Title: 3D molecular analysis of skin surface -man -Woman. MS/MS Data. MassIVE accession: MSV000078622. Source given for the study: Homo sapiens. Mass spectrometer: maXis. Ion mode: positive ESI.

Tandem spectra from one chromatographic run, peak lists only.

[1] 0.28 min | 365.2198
-----
* 107.058/100
* 128.988/86
* 178.006/86
* 363.253/83
* 260.065/81
* 349.072/81
* 235.027/79
* 102.990/78
* 235.054/78
* 306.043/78
* 106.051/76
* 249.097/76
* 258.713/76
* 100.993/75
-----

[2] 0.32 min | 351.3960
-----
* 160.135/100
* 218.175/79
* 162.139/41
* 280.045/36
* 285.115/35
* 141.003/34
* 213.948/34
* 129.078/34
* 142.120/32
* 328.060/32
* 174.012/31
* 252.017/31
* 264.044/31
* 296.995/31
-----

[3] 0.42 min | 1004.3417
-----
* 943.991/100
* 944.990/26
* 941.292/25
* 498.856/25
* 399.454/21
* 609.988/19
* 801.916/18
* 562.825/18
* 812.339/18
* 809.438/17
* 412.818/16
* 849.936/16
* 572.766/16
* 624.978/15
-----

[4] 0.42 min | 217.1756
-----
* 215.082/100
* 176.116/85
* 214.123/80
* 176.983/74
* 201.996/72
* 126.964/67
* 130.998/65
* 183.835/65
* 215.053/65
* 171.984/63
* 158.148/54
-----

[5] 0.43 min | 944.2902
-----
* 505.048/100
* 414.279/92
* 830.822/92
* 276.878/80
* 663.418/80
* 656.875/78
* 737.702/75
* 672.902/69
* 793.123/69
* 623.740/65
* 678.627/65
* 784.501/65
* 688.098/63
* 774.746/61
-----

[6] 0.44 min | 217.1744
-----
* 187.086/100
* 215.193/73
* 154.015/71
* 172.998/71
* 142.918/70
* 207.087/70
* 147.906/64
* 174.097/57
* 171.977/54
* 179.104/43
* 201.121/43
-----

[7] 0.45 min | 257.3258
-----
* 195.965/100
* 240.152/98
* 163.149/90
* 187.920/90
* 148.953/88
* 109.913/82
* 225.120/78
* 235.027/75
* 255.176/75
* 177.945/73
* 112.118/71
* 236.026/69
* 239.911/67
* 153.036/59
-----

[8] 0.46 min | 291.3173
-----
* 160.134/100
* 202.925/25
* 227.218/24
* 254.005/22
* 102.092/18
* 160.086/18
* 244.114/18
* 289.124/17
* 220.993/16
* 146.111/15
* 289.212/15
* 220.872/14
* 231.166/14
* 274.219/13
-----

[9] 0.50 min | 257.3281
-----
* 224.112/100
* 241.878/84
* 195.918/78
* 170.927/76
* 184.002/75
* 239.150/72
* 213.919/63
* 255.233/60
* 112.990/58
* 195.061/58
* 209.038/57
* 202.152/54
* 237.225/52
* 185.156/48
-----

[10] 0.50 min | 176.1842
-----
* 158.959/100
* 158.143/37
* 97.969/32
* 129.117/31
* 116.977/28
* 129.017/28
* 158.010/26
* 117.937/25
* 115.036/22
* 131.007/21
* 132.972/19
* 158.116/19
* 128.954/11
-----

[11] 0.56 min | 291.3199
-----
* 160.133/100
* 273.225/64
* 245.178/38
* 289.124/37
* 229.111/37
* 273.031/34
* 274.212/32
* 221.114/31
* 116.110/30
* 156.096/30
* 158.118/29
* 156.135/28
* 219.171/28
* 78.057/27
-----

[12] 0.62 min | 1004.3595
-----
* 943.990/100
* 944.990/47
* 804.904/43
* 600.970/39
* 533.177/34
* 775.548/34
* 487.742/33
* 572.875/33
* 996.843/32
* 793.386/31
* 859.539/28
* 887.612/27
* 947.014/25
* 884.905/24
-----

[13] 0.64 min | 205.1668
-----
* 188.071/100
* 169.999/59
* 75.951/49
* 117.063/48
* 146.063/47
* 162.999/45
* 160.081/41
* 125.059/39
* 189.069/38
* 128.958/37
* 130.068/36
* 145.098/35
* 187.974/31
* 188.955/31
-----

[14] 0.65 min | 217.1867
-----
* 195.066/100
* 211.152/96
* 178.979/91
* 212.011/80
* 215.050/79
* 193.234/73
* 170.981/66
* 215.134/62
* 154.991/61
* 165.042/59
* 215.017/55
* 132.970/54
* 193.826/9
-----

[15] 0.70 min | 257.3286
-----
* 131.111/100
* 104.081/87
* 146.986/74
* 125.099/67
* 199.918/62
* 239.141/59
* 240.158/56
* 221.031/54
* 227.208/51
* 221.191/48
* 236.940/34
* 130.084/25
-----

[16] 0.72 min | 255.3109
-----
* 219.207/100
* 233.179/71
* 215.202/63
* 133.085/58
* 214.968/58
* 135.117/56
* 175.098/56
* 120.970/47
* 239.896/23
-----

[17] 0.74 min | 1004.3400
-----
* 943.989/100
* 945.011/51
* 453.939/33
* 743.430/26
* 497.692/25
* 708.656/25
* 718.851/24
* 702.747/24
* 944.193/22
* 949.661/20
* 368.753/19
* 711.545/18
* 806.672/18
* 657.073/16
-----

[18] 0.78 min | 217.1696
-----
* 211.135/100
* 99.043/98
* 193.893/90
* 138.138/84
* 176.946/78
* 215.134/76
* 177.007/59
* 215.087/55
* 174.995/47
* 200.957/41
-----

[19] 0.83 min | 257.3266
-----
* 248.034/100
* 226.004/96
* 239.144/87
* 198.959/77
* 237.225/77
* 254.988/74
* 99.956/62
* 157.122/60
* 174.987/60
* 240.148/49
* 215.791/28
-----

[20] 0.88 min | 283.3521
-----
* 77.090/100
* 264.900/96
* 265.252/96
* 229.222/92
* 263.251/92
* 135.114/84
* 166.082/80
* 247.242/80
* 260.896/76
* 239.144/73
* 264.253/71
* 267.032/71
* 109.103/69
* 210.006/63
-----

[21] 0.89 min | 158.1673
-----
* 141.958/100
* 97.973/54
* 139.962/40
* 156.143/38
* 142.085/32
* 113.963/29
* 118.900/17
-----

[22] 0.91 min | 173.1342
-----
* 130.970/100
* 147.123/86
* 109.003/81
* 114.099/80
* 154.964/76
* 132.001/68
* 158.113/59
* 155.116/58
* 157.079/47
* 171.104/44
-----

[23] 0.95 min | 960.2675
-----
* 745.450/100
* 639.838/82
* 809.920/78
* 939.078/69
* 566.787/67
* 860.701/65
* 915.583/58
* 366.842/55
* 544.948/55
* 756.874/55
* 922.042/53
* 341.795/51
* 687.921/45
* 856.894/38
-----

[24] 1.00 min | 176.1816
-----
* 158.005/100
* 158.957/74
* 141.969/61
* 158.127/50
* 131.002/49
* 142.964/40
* 128.956/34
* 133.924/34
* 156.957/34
-----

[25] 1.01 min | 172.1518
-----
* 132.004/100
* 107.084/92
* 131.969/90
* 80.990/88
* 131.048/86
* 150.019/80
* 130.966/74
* 154.964/58
-----

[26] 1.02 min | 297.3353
-----
* 257.245/100
* 229.958/54
* 197.984/50
* 195.868/48
* 237.219/48
* 259.011/47
* 136.074/45
* 281.289/45
* 275.265/42
* 279.240/42
* 219.853/41
* 248.909/39
* 254.887/39
* 276.862/39
-----

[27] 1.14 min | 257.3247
-----
* 235.024/100
* 159.171/97
* 190.918/90
* 235.112/75
* 191.196/71
* 162.905/68
* 197.911/68
* 131.105/66
* 220.215/51
* 239.147/51
* 109.099/44
* 214.132/41
* 255.259/32
-----

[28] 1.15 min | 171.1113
-----
* 161.054/100
* 125.962/96
* 141.052/94
* 143.929/88
* 128.020/73
* 130.963/69
* 128.949/67
* 133.011/62
* 89.039/60
* 131.930/46
* 112.988/40
* 128.933/38
-----

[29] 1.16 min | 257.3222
-----
* 216.207/100
* 214.939/84
* 219.054/84
* 112.971/83
* 219.215/83
* 174.157/78
* 110.028/75
* 198.971/75
* 239.089/72
* 238.228/66
* 113.961/64
* 125.095/63
* 245.930/59
* 236.983/58
-----

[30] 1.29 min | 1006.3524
-----
* 943.995/100
* 874.290/23
* 944.998/22
* 867.333/20
* 886.303/18
* 609.178/17
* 930.519/17
* 133.984/17
* 433.365/17
* 810.209/17
* 932.079/17
* 334.237/16
* 943.907/15
* 902.774/15
-----

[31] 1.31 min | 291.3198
-----
* 160.135/100
* 273.218/76
* 274.223/74
* 144.101/51
* 261.147/51
* 273.242/51
* 143.164/49
* 140.071/45
* 232.958/45
* 254.988/45
* 289.347/44
* 229.111/43
* 207.978/42
* 271.088/41
-----

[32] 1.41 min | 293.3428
-----
* 160.132/100
* 235.051/31
* 226.936/30
* 273.212/30
* 119.085/29
* 227.963/28
* 165.053/28
* 233.979/28
* 99.090/27
* 237.740/26
* 161.137/26
* 220.954/23
* 207.027/22
* 221.997/20
-----

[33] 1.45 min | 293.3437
-----
* 160.134/100
* 145.000/56
* 142.949/55
* 250.044/44
* 273.222/44
* 158.118/43
* 259.882/41
* 274.223/41
* 235.053/40
* 217.933/37
* 161.140/29
* 233.070/23
* 275.882/17
-----

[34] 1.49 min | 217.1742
-----
* 173.981/100
* 213.047/81
* 192.999/78
* 130.009/72
* 189.924/69
* 126.971/59
* 156.962/43
* 174.993/34
-----

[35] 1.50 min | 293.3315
-----
* 231.066/100
* 206.909/95
* 161.145/90
* 160.130/81
* 273.216/76
* 115.958/73
* 131.917/73
* 158.113/71
* 184.848/69
* 291.232/69
* 196.916/64
* 248.015/64
* 142.123/61
* 186.917/59
-----

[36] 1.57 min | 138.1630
-----
* 98.954/100
* 120.979/46
* 116.963/35
* 121.043/30
* 121.975/26
-----

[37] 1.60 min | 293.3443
-----
* 160.134/100
* 273.215/65
* 254.868/52
* 251.096/45
* 148.999/44
* 291.194/35
* 234.832/35
* 188.889/32
* 139.041/32
* 251.973/30
* 233.116/28
* 270.094/26
* 226.876/25
* 244.883/25
-----

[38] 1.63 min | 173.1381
-----
* 124.981/100
* 130.041/95
* 132.005/91
* 151.046/89
* 158.121/88
* 144.962/86
* 171.063/79
* 108.977/77
* 127.953/77
* 154.007/77
* 115.002/72
* 157.998/72
* 138.124/70
* 114.012/67
-----

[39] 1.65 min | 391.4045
-----
* 149.025/100
* 281.172/59
* 311.164/47
* 329.178/45
* 351.821/44
* 114.949/41
* 122.970/39
* 365.197/39
* 330.180/38
* 350.836/36
* 167.034/31
* 348.177/29
-----

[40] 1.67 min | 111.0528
-----
* 98.512/100
* 89.507/94
* 99.013/52
* 90.006/46
-----

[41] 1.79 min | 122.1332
-----
* 105.939/100
* 118.666/48
* 108.511/12
-----

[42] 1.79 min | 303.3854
-----
* 285.277/100
* 115.962/53
* 232.930/51
* 155.036/39
* 117.087/37
* 175.849/37
* 263.071/37
* 209.951/36
* 259.020/33
* 145.000/24
* 166.950/20
* 259.081/19
* 288.691/17
* 221.197/14
-----

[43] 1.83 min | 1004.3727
-----
* 943.998/100
* 945.011/56
* 720.267/44
* 622.823/37
* 691.726/36
* 767.157/34
* 373.676/31
* 735.555/31
* 945.089/31
* 349.325/31
* 905.307/29
* 424.769/27
* 563.742/25
* 888.682/24
-----

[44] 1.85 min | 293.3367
-----
* 160.132/100
* 254.094/23
* 145.108/22
* 197.023/21
* 228.982/20
* 161.136/19
* 261.968/18
* 268.879/18
* 275.202/17
* 163.040/17
* 98.099/16
* 212.992/16
* 213.082/16
* 133.975/15
-----

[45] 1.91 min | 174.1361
-----
* 126.956/100
* 154.965/83
* 158.003/77
* 163.958/75
* 154.143/62
* 132.004/54
-----

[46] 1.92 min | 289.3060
-----
* 250.973/100
* 286.997/77
* 273.216/75
* 268.973/71
* 274.012/64
-----

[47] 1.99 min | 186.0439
-----
* 125.987/100
* 114.964/60
* 124.065/53
* 146.993/49
* 145.953/46
* 169.072/46
* 129.964/43
* 97.967/40
* 149.097/35
* 141.955/33
* 164.905/33
* 126.094/10
* 147.053/8
-----

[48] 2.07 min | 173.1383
-----
* 171.098/100
* 155.014/54
* 149.985/41
* 158.003/39
* 158.116/36
* 115.034/34
* 132.004/34
* 125.971/33
* 144.165/27
* 124.971/26
* 155.148/22
* 158.089/8
-----

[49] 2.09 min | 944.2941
-----
* 473.970/100
* 792.609/76
* 549.431/73
* 598.190/71
* 817.811/65
* 496.948/64
* 567.840/56
* 664.178/55
* 843.506/55
* 705.621/51
* 339.002/49
* 835.291/42
* 639.658/38
* 937.623/31
-----

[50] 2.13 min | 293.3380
-----
* 160.133/100
* 142.130/24
* 143.069/21
* 140.117/21
* 175.873/18
* 231.905/18
* 273.040/17
* 239.939/17
* 241.959/17
* 180.936/16
* 144.086/16
* 235.085/16
* 236.996/15
* 161.131/14
-----

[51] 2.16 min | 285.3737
-----
* 283.129/100
* 179.019/91
* 157.017/80
* 247.243/72
* 185.078/69
* 100.069/65
* 193.993/65
* 206.950/62
* 237.998/62
* 241.211/55
* 265.247/38
* 222.003/37
-----

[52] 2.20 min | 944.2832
-----
* 302.898/100
* 805.770/96
* 645.665/94
* 802.999/88
* 583.137/81
* 652.782/77
* 762.710/75
* 355.844/71
* 777.440/69
* 755.873/67
* 429.881/65
* 606.098/63
* 541.031/62
* 240.794/54
-----

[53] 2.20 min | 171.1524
-----
* 158.073/100
* 98.936/86
* 127.942/71
* 148.020/70
* 130.948/67
* 166.978/63
* 106.008/62
* 131.011/59
* 130.004/57
* 153.002/52
* 108.017/51
* 108.056/51
* 150.007/49
* 125.971/46
-----

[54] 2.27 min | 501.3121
-----
* 359.958/100
* 454.148/100
* 213.981/91
* 457.998/89
* 429.110/85
* 318.936/84
* 283.938/82
* 286.876/78
* 358.010/73
* 499.497/71
* 413.251/67
* 461.180/67
* 226.122/65
* 206.895/64
-----

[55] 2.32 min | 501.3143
-----
* 440.001/100
* 324.902/98
* 454.793/91
* 394.457/77
* 433.014/75
* 386.089/74
* 372.235/72
* 423.032/70
* 297.201/68
* 342.970/62
* 487.243/62
* 419.981/59
* 286.782/55
* 464.223/55
-----

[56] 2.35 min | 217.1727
-----
* 134.868/100
* 174.988/89
* 89.046/74
* 126.011/61
* 176.032/57
* 215.122/57
* 141.086/16
-----

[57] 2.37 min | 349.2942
-----
* 170.010/100
* 334.955/84
* 259.033/79
* 176.991/76
* 243.903/69
* 234.113/68
* 255.965/61
* 291.199/50
* 277.939/48
* 349.292/44
* 213.832/10
-----

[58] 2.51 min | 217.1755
-----
* 198.007/100
* 174.997/92
* 169.005/88
* 128.988/85
* 174.967/85
* 197.157/85
* 101.981/77
* 151.936/75
* 215.132/75
* 176.928/73
* 159.066/68
* 178.929/67
* 194.953/67
* 198.113/53
-----

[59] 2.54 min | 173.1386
-----
* 133.007/100
* 133.922/100
* 106.990/82
* 107.087/76
* 150.011/76
* 158.007/76
* 115.055/75
* 130.009/75
* 130.968/75
* 156.960/69
* 132.002/65
* 152.962/58
* 128.018/55
-----

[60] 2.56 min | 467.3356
-----
* 407.139/100
* 405.899/83
* 392.680/81
* 402.196/76
* 465.226/76
* 380.243/66
* 359.245/64
* 339.192/63
* 360.192/59
* 427.101/59
* 270.905/56
* 368.223/56
* 319.125/54
* 449.821/53
-----

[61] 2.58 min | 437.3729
-----
* 265.974/100
* 397.049/96
* 289.125/95
* 422.108/95
* 351.418/93
* 370.338/82
* 279.933/79
* 435.285/79
* 301.919/77
* 344.076/75
* 415.199/73
* 182.957/68
* 115.036/64
* 211.022/64
-----

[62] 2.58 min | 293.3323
-----
* 160.134/100
* 182.844/52
* 273.226/52
* 235.092/48
* 250.080/48
* 133.048/46
* 142.142/45
* 78.013/43
* 161.140/43
* 244.949/43
* 291.158/43
* 232.078/42
* 283.007/42
* 140.107/40
-----

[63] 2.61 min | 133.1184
-----
* 113.964/100
* 115.964/97
* 131.062/62
* 104.049/48
* 107.858/47
-----

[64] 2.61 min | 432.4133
-----
* 201.949/100
* 427.217/95
* 366.454/83
* 336.859/76
* 360.884/76
* 377.250/76
* 385.128/71
* 348.932/68
* 415.243/66
* 316.872/64
* 344.933/64
* 230.916/61
* 347.017/61
* 337.042/59
-----

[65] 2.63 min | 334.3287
-----
* 317.219/100
* 221.965/96
* 332.219/87
* 293.093/85
* 241.069/78
* 247.960/78
* 253.026/76
* 308.919/70
* 199.148/69
* 274.876/67
* 234.921/63
* 308.887/63
* 149.014/61
* 215.123/56
-----

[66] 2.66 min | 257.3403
-----
* 209.019/100
* 239.148/91
* 255.272/79
* 173.156/75
* 239.022/70
* 141.964/68
* 100.929/66
* 229.012/66
* 175.006/59
* 186.983/43
* 93.131/32
* 124.968/32
-----

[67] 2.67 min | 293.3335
-----
* 160.136/100
* 161.137/61
* 266.720/43
* 230.040/41
* 275.219/36
* 192.994/35
* 247.177/35
* 218.972/33
* 232.093/33
* 151.162/32
* 232.961/31
* 110.973/29
* 235.095/29
* 244.886/29
-----

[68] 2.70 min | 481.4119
-----
* 381.233/100
* 440.064/96
* 131.967/88
* 320.096/84
* 131.005/82
* 423.150/76
* 399.229/75
* 315.125/67
* 125.830/65
* 416.969/63
* 316.160/57
* 479.308/57
* 144.170/55
* 391.034/53
-----

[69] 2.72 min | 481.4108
-----
* 366.660/100
* 387.901/98
* 363.209/85
* 454.076/82
* 403.046/80
* 450.708/78
* 200.921/75
* 265.118/75
* 286.913/73
* 349.043/73
* 137.062/69
* 440.377/67
* 479.200/67
* 351.150/65
-----

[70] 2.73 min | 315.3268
-----
* 199.131/100
* 279.133/98
* 228.982/91
* 270.222/89
* 212.079/83
* 272.129/81
* 278.125/81
* 297.250/81
* 313.206/80
* 188.070/78
* 254.037/78
* 275.939/74
* 181.064/72
* 211.086/72
-----

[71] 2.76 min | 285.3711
-----
* 237.057/100
* 181.155/95
* 129.130/91
* 266.276/91
* 264.053/80
* 283.164/80
* 123.081/77
* 193.002/75
* 223.069/73
* 266.214/73
* 283.261/73
* 129.090/71
* 165.972/71
* 173.151/66
-----

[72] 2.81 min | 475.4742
-----
* 457.304/100
* 395.073/80
* 198.110/73
* 430.682/73
* 295.226/71
* 312.844/65
* 189.105/60
* 359.234/60
* 251.036/56
* 352.015/53
* 347.216/52
* 179.033/51
* 347.035/48
* 416.270/48
-----

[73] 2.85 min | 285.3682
-----
* 265.255/100
* 254.072/78
* 134.974/75
* 209.917/75
* 194.010/74
* 262.929/74
* 133.087/72
* 215.059/71
* 283.160/68
* 173.077/62
* 266.262/62
* 95.082/61
* 163.986/61
* 227.131/59
-----

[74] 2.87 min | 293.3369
-----
* 188.002/100
* 249.928/82
* 239.151/71
* 161.148/68
* 279.134/68
* 275.146/63
* 244.090/62
* 291.195/59
* 275.262/57
* 291.226/57
* 160.130/54
* 277.183/53
* 199.072/51
* 273.212/50
-----

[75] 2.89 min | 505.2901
-----
* 444.247/100
* 499.968/93
* 430.929/88
* 239.086/86
* 132.034/85
* 469.661/83
* 258.988/81
* 334.045/78
* 392.952/73
* 424.978/73
* 284.794/71
* 339.082/69
* 491.185/68
* 463.083/61
-----

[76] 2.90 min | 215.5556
-----
* 155.113/100
* 160.827/90
* 177.903/90
* 171.140/82
* 192.999/78
* 174.993/75
* 180.944/75
* 183.096/73
* 128.974/65
* 213.100/61
* 207.780/10
-----

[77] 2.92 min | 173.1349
-----
* 171.104/100
* 158.116/85
* 132.001/83
* 140.107/79
* 109.108/72
* 155.106/68
* 156.098/66
* 171.065/66
* 148.015/47
-----

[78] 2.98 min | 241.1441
-----
* 181.051/100
* 97.106/47
* 178.998/44
* 224.137/43
* 114.957/42
* 202.942/39
* 219.084/39
* 220.178/36
* 81.085/36
* 207.139/35
* 170.984/31
* 202.976/28
* 200.991/26
* 167.887/21
-----

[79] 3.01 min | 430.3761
-----
* 216.127/100
* 279.816/69
* 369.003/54
* 217.127/51
* 386.054/46
* 115.043/45
* 278.958/45
* 350.938/43
* 428.221/43
* 408.988/40
* 281.203/39
* 383.236/39
* 98.879/36
* 373.161/33
-----

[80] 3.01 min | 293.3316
-----
* 160.134/100
* 145.917/38
* 174.988/38
* 254.027/36
* 158.119/32
* 161.054/32
* 180.078/30
* 181.048/29
* 229.883/29
* 205.000/28
* 274.220/28
* 160.081/27
* 207.036/25
* 273.211/24
-----

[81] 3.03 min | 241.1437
-----
* 181.046/100
* 195.128/48
* 114.966/42
* 95.082/36
* 182.948/35
* 182.047/34
* 181.126/33
* 187.081/32
* 137.097/31
* 112.026/30
* 234.896/29
* 239.088/29
* 201.966/28
* 224.107/28
-----

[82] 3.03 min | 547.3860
-----
* 526.988/100
* 343.106/68
* 421.417/61
* 534.401/61
* 188.914/56
* 501.897/53
* 241.069/46
* 526.515/46
* 489.749/44
* 300.886/42
* 407.930/41
* 527.022/40
* 366.222/37
* 508.466/37
-----

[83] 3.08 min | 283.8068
-----
* 265.252/100
* 281.703/98
* 275.213/97
* 231.936/90
* 195.172/86
* 140.944/81
* 237.146/81
* 114.091/76
* 155.024/76
* 209.191/71
* 261.058/71
* 208.002/64
* 239.053/63
* 240.063/53
-----

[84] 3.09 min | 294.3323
-----
* 160.134/100
* 120.912/45
* 187.076/43
* 279.228/39
* 237.146/36
* 161.138/33
* 202.948/32
-----

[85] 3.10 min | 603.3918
-----
* 467.534/100
* 145.051/86
* 575.643/85
* 293.011/78
* 428.739/73
* 240.060/71
* 440.139/69
* 425.122/66
* 561.067/66
* 360.253/61
* 565.411/61
* 457.117/59
* 394.224/58
* 361.043/56
-----

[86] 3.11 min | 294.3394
-----
* 160.133/100
* 161.135/67
* 180.137/50
* 139.047/47
* 130.052/44
* 211.946/43
* 261.190/41
* 165.171/39
* 222.917/39
* 206.018/37
* 142.118/36
* 201.076/36
* 221.049/36
* 224.879/36
-----

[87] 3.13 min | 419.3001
-----
* 401.161/100
* 217.093/71
* 205.082/69
* 235.093/52
* 383.149/47
* 265.111/45
* 247.099/44
* 218.095/41
* 220.107/38
* 381.225/37
* 236.103/34
* 190.063/33
* 196.052/33
* 145.063/32
-----

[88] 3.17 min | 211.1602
-----
* 166.069/100
* 207.145/98
* 124.975/77
* 209.076/77
* 125.982/73
* 149.133/73
* 186.991/73
* 195.120/73
* 193.207/63
* 194.096/63
* 149.973/61
* 140.989/58
* 153.931/58
* 165.010/55
-----

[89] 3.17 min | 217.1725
-----
* 194.975/100
* 157.015/87
* 183.973/78
* 200.149/60
* 176.011/58
* 199.165/51
* 174.060/42
* 147.001/40
* 174.988/24
-----

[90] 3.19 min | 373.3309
-----
* 211.167/100
* 144.079/40
* 354.057/33
* 243.152/32
* 254.142/32
* 318.692/32
* 131.064/31
* 349.657/31
* 343.224/29
* 240.081/28
* 355.199/28
* 356.198/28
* 371.744/28
* 347.187/28
-----

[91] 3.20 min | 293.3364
-----
* 160.138/100
* 254.970/42
* 161.137/40
* 140.112/39
* 266.941/39
* 235.171/34
* 251.052/33
* 179.089/31
* 273.209/31
* 121.087/31
* 291.192/30
* 277.107/29
* 252.976/22
* 231.170/18
-----
